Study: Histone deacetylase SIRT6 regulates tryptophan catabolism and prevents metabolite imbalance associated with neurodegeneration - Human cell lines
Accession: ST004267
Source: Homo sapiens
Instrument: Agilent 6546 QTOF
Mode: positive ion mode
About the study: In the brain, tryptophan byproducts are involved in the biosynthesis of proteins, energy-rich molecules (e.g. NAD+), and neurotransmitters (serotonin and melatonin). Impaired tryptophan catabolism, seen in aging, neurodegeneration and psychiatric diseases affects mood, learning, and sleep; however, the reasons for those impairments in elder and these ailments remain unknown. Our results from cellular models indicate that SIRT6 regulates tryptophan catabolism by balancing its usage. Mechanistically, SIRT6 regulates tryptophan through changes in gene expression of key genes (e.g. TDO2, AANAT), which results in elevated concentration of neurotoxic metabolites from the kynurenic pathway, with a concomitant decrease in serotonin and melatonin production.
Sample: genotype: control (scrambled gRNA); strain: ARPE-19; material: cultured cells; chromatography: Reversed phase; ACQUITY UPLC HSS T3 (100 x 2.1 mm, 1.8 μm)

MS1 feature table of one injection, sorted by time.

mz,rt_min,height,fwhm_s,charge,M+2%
397.111,3.49,1.2e5,8,1,-
562.189,3.49,6.6e4,5,1,-
404.184,3.49,5.8e4,8,1,-
584.171,3.49,5.3e4,5,1,-
725.992,3.49,4.5e4,9,1,-
77.039,3.49,4.3e4,6,-,-
226.024,3.49,3.7e4,9,-,-
891.071,3.49,3.3e4,6,1,-
455.069,3.49,3.2e4,8,1,41
739.027,3.49,3.1e4,8,1,-
166.318,3.49,2.8e4,5,-,-
166.335,3.49,2.8e4,6,-,-
642.130,3.49,2.6e4,5,1,-
166.369,3.49,2.3e4,8,-,-
121.092,3.49,2.3e4,6,-,-
913.052,3.49,2.2e4,6,1,-
146.165,3.49,2.0e4,14,-,-
717.044,3.49,1.9e4,6,-,-
935.034,3.49,1.9e4,6,1,-
433.087,3.49,1.8e4,6,-,-
421.060,3.49,1.7e4,5,-,-
375.128,3.49,1.5e4,5,-,-
518.212,3.49,1.5e4,5,-,-
746.119,3.49,1.5e4,6,-,-
93.070,3.49,1.4e4,6,-,-
471.206,3.51,3.3e4,8,1,-
144.102,3.51,2.2e4,8,-,-
449.223,3.53,8.1e4,10,1,-
318.085,3.53,6.3e4,6,-,-
445.207,3.53,4.9e4,5,1,-
291.099,3.53,2.8e4,10,-,-
489.171,3.53,1.8e4,5,-,-
287.136,3.53,1.6e4,5,-,-
275.110,3.53,1.6e4,6,-,-
281.145,3.53,1.4e4,8,-,-
163.084,3.56,4.9e4,6,-,-
324.093,3.56,4.2e4,8,-,-
101.073,3.56,3.9e4,8,-,-
190.045,3.56,2.9e4,6,-,-
101.086,3.56,2.8e4,6,-,-
